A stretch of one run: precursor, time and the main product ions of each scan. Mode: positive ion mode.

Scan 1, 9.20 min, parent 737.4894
peaks <- data.frame(mass_to_charge = c(226.954, 252.896, 236.944, 502.796, 149.044, 385.177, 449.240, 240.904, 226.858, 362.941, 128.947, 242.919, 301.215, 154.126),
  height = c(1000, 683, 529, 471, 433, 433, 433, 423, 414, 404, 394, 394, 394, 385))

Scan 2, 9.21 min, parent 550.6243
peaks <- data.frame(mass_to_charge = c(550.631, 528.957, 117.957, 156.077, 527.948, 408.882, 191.079, 112.955, 170.934, 161.130, 503.256, 256.974, 268.931, 413.896),
  height = c(1000, 316, 297, 287, 273, 268, 234, 220, 220, 211, 206, 201, 201, 201))

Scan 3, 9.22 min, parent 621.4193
peaks <- data.frame(mass_to_charge = c(621.418, 523.220, 359.714, 334.073, 283.266, 601.320, 117.963, 270.984, 273.062, 369.228, 317.052, 306.861, 521.251, 531.351),
  height = c(1000, 327, 303, 286, 274, 268, 250, 250, 250, 250, 238, 232, 232, 232))

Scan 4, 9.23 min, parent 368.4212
peaks <- data.frame(mass_to_charge = c(368.425, 199.036, 283.266, 324.323, 242.999, 145.950, 187.148, 115.964),
  height = c(1000, 461, 461, 450, 439, 417, 396, 308))

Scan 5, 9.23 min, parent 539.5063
peaks <- data.frame(mass_to_charge = c(129.984, 310.158, 272.231, 278.170, 334.845, 366.784, 222.196, 340.980, 162.967, 518.587, 144.076, 537.345, 216.920, 476.779),
  height = c(1000, 538, 453, 415, 415, 396, 377, 377, 368, 358, 340, 330, 311, 311))

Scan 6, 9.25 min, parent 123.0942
peaks <- data.frame(mass_to_charge = c(106.065, 107.071, 101.960, 121.090, 120.076),
  height = c(1000, 660, 596, 521, 479))

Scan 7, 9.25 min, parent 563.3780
peaks <- data.frame(mass_to_charge = c(563.378, 542.970, 561.355, 282.278, 107.968, 552.992, 561.418, 271.099, 426.148, 189.993, 560.812, 226.954, 561.391, 353.841),
  height = c(1000, 437, 318, 311, 298, 278, 271, 265, 265, 258, 245, 212, 212, 205))

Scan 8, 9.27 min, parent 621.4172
peaks <- data.frame(mass_to_charge = c(621.417, 341.098, 309.321, 379.018, 619.441, 519.811, 294.852, 312.817, 343.883, 390.767, 537.784, 126.997, 299.056, 160.981),
  height = c(1000, 516, 474, 464, 443, 412, 381, 371, 371, 351, 351, 330, 330, 309))

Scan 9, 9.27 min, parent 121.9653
peaks <- data.frame(mass_to_charge = c(107.074, 106.067),
  height = c(1000, 478))

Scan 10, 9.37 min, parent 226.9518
peaks <- data.frame(mass_to_charge = c(98.964, 116.970, 126.968, 128.959, 141.983, 168.070, 118.966, 220.931, 130.062, 130.955, 114.956, 112.976, 115.968, 117.979),
  height = c(1000, 669, 644, 466, 466, 458, 407, 398, 347, 347, 322, 313, 313, 313))

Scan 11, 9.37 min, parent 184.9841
peaks <- data.frame(mass_to_charge = c(116.973, 98.961, 121.031, 101.956, 116.950, 126.971, 102.931, 115.977, 118.969, 144.901, 148.961, 169.075, 182.094, 117.981),
  height = c(1000, 804, 639, 619, 536, 485, 454, 454, 423, 412, 412, 381, 381, 330))

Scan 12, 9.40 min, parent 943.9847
peaks <- data.frame(mass_to_charge = c(744.429, 702.443, 730.286, 712.692, 600.269, 232.838, 427.826, 593.360, 107.970, 237.088, 532.489, 701.715, 820.536, 340.095),
  height = c(1000, 915, 881, 831, 814, 780, 746, 729, 712, 712, 644, 644, 627, 610))

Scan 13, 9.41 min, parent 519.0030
peaks <- data.frame(mass_to_charge = c(282.917, 453.955, 513.658, 286.844, 402.279, 433.758, 417.771, 96.012, 148.083, 436.852, 142.922, 430.324, 106.961, 235.103),
  height = c(1000, 903, 855, 742, 742, 742, 726, 709, 709, 709, 677, 677, 661, 661))

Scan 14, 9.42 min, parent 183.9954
peaks <- data.frame(mass_to_charge = c(98.959, 116.970, 97.969, 118.945, 100.995, 97.982, 101.951, 133.096, 143.970, 169.951, 134.965, 171.079, 118.968, 114.957),
  height = c(1000, 867, 829, 810, 495, 467, 457, 438, 438, 419, 409, 390, 333, 314))

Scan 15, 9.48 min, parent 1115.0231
peaks <- data.frame(mass_to_charge = c(194.034, 196.034, 195.034, 958.154, 135.075, 885.230, 160.966, 193.178, 259.914, 547.371, 192.021, 193.006, 107.966, 177.008),
  height = c(1000, 507, 242, 116, 111, 111, 99, 96, 94, 90, 86, 86, 83, 81))

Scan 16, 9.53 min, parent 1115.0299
peaks <- data.frame(mass_to_charge = c(194.034, 196.033, 176.023, 195.038, 197.038, 196.064, 152.989, 202.018, 893.957, 892.541, 218.018, 174.010, 194.003, 194.125),
  height = c(1000, 640, 156, 112, 107, 72, 61, 61, 58, 57, 54, 52, 50, 50))

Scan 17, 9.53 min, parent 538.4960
peaks <- data.frame(mass_to_charge = c(409.091, 155.975, 394.727, 230.892, 392.243, 395.484, 533.712, 465.774, 454.253, 420.232, 405.780, 418.858, 424.002, 386.474),
  height = c(1000, 896, 879, 845, 828, 811, 793, 776, 724, 707, 689, 672, 672, 655))

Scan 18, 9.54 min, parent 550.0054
peaks <- data.frame(mass_to_charge = c(115.960, 113.964, 319.933, 421.493, 313.825, 464.096, 166.025, 321.937, 259.947, 447.449, 462.793, 527.952, 269.866, 495.791),
  height = c(1000, 485, 361, 247, 242, 234, 229, 225, 220, 216, 216, 211, 203, 203))

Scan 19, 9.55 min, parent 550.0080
peaks <- data.frame(mass_to_charge = c(115.961, 133.972, 151.979, 111.969, 445.308, 397.301, 482.886, 284.124, 321.319, 247.935, 369.189, 429.953, 175.987, 304.071),
  height = c(1000, 675, 627, 405, 405, 389, 381, 365, 365, 349, 341, 341, 333, 333))

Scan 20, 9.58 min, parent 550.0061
peaks <- data.frame(mass_to_charge = c(115.960, 229.923, 452.193, 99.958, 508.780, 117.958, 107.110, 441.231, 174.901, 283.926, 174.010, 246.921, 166.942, 456.933),
  height = c(1000, 281, 277, 245, 241, 237, 233, 233, 217, 217, 209, 209, 205, 205))

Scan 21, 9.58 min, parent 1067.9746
peaks <- data.frame(mass_to_charge = c(166.982, 1067.973, 176.978, 164.985, 983.945, 1022.915, 361.403, 300.994, 174.977, 787.171, 895.670, 931.456, 122.959, 963.916),
  height = c(1000, 989, 979, 873, 702, 596, 479, 458, 447, 447, 436, 426, 404, 394))

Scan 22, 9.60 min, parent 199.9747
peaks <- data.frame(mass_to_charge = c(128.946, 174.973, 184.122, 138.961, 149.991, 157.068, 131.974, 173.105, 97.974, 103.943, 135.949, 159.090, 112.958, 156.971),
  height = c(1000, 627, 585, 500, 447, 447, 426, 426, 415, 415, 415, 404, 394, 383))

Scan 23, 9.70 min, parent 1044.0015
peaks <- data.frame(mass_to_charge = c(122.999, 124.995, 171.997, 515.821, 148.993, 153.003, 121.004, 699.718, 1010.369, 151.009, 904.508, 911.489, 780.534, 482.292),
  height = c(1000, 985, 405, 405, 359, 344, 313, 282, 267, 260, 244, 229, 214, 206))

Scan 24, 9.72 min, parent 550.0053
peaks <- data.frame(mass_to_charge = c(133.974, 115.958, 166.948, 451.381, 341.955, 116.962, 117.957, 236.965, 455.806, 350.968, 499.271, 433.965, 495.950, 238.961),
  height = c(1000, 742, 500, 492, 476, 444, 427, 395, 387, 379, 363, 355, 355, 347))

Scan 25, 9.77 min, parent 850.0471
peaks <- data.frame(mass_to_charge = c(807.991, 667.006, 431.945, 467.344, 525.751, 556.180, 487.798, 541.984, 708.666, 576.590, 697.773, 107.966, 796.250, 411.942),
  height = c(1000, 580, 508, 381, 373, 373, 365, 365, 333, 317, 317, 294, 294, 286))

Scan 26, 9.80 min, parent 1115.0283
peaks <- data.frame(mass_to_charge = c(194.036, 196.037, 192.022, 195.039, 204.041, 197.084, 150.975, 158.012, 672.723, 202.013, 986.979, 923.626, 144.112, 554.735),
  height = c(1000, 439, 307, 146, 125, 122, 115, 109, 106, 104, 97, 95, 88, 85))

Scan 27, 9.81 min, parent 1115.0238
peaks <- data.frame(mass_to_charge = c(194.036, 196.029, 195.005, 141.138, 178.026, 195.033, 197.039, 751.801, 989.487, 120.924, 222.001, 224.004, 697.719, 810.358),
  height = c(1000, 545, 184, 156, 146, 146, 142, 139, 139, 132, 132, 132, 132, 128))

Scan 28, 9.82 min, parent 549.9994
peaks <- data.frame(mass_to_charge = c(115.958, 247.932, 395.479, 229.923, 431.941, 131.008, 286.326, 240.212, 545.954, 442.486, 407.257, 140.994, 243.943, 347.940),
  height = c(1000, 548, 508, 444, 436, 411, 387, 371, 371, 355, 347, 331, 331, 331))

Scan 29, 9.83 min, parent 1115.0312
peaks <- data.frame(mass_to_charge = c(194.034, 196.035, 195.035, 199.118, 284.778, 203.021, 192.037, 545.589, 116.092, 204.030, 169.137, 202.013, 702.628, 867.571),
  height = c(1000, 337, 186, 116, 116, 114, 111, 102, 94, 94, 87, 87, 77, 75))

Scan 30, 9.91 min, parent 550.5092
peaks <- data.frame(mass_to_charge = c(167.938, 321.914, 115.959, 175.987, 247.934, 119.961, 411.950, 418.935, 424.904, 117.955, 299.942, 507.869, 544.962, 421.849),
  height = c(1000, 1000, 979, 979, 958, 936, 936, 936, 915, 830, 830, 809, 766, 745))

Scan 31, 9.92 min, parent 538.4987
peaks <- data.frame(mass_to_charge = c(453.952, 317.857, 464.280, 329.964, 348.965, 413.850, 285.884, 149.949, 257.005, 396.476, 150.962, 409.779, 443.977, 451.484),
  height = c(1000, 965, 965, 947, 825, 825, 807, 790, 790, 790, 772, 772, 737, 684))

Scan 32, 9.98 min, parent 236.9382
peaks <- data.frame(mass_to_charge = c(132.903, 107.050, 219.897, 178.925, 116.975, 143.076, 101.951, 149.908, 167.918, 183.912, 145.899, 165.910, 162.062, 217.942),
  height = c(1000, 709, 538, 505, 484, 462, 441, 441, 441, 419, 387, 312, 161, 140))

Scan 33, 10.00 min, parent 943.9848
peaks <- data.frame(mass_to_charge = c(943.984, 410.473, 499.000, 783.792, 647.028, 688.685, 395.993, 507.488, 817.780, 754.926, 769.956, 525.819, 921.987, 812.887),
  height = c(1000, 438, 428, 409, 390, 390, 362, 362, 362, 352, 314, 305, 305, 286))

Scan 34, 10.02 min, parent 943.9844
peaks <- data.frame(mass_to_charge = c(943.996, 261.146, 368.202, 751.693, 348.985, 297.261, 686.641, 720.606, 861.376, 755.556, 597.694, 674.589, 923.046, 463.442),
  height = c(1000, 375, 375, 322, 312, 303, 303, 286, 268, 259, 232, 232, 223, 179))

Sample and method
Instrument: maXis
Study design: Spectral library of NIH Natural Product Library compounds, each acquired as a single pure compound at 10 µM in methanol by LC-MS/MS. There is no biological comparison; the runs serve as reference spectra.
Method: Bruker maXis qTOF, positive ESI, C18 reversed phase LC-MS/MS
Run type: standard
Dataset: NIH Natural Products Library
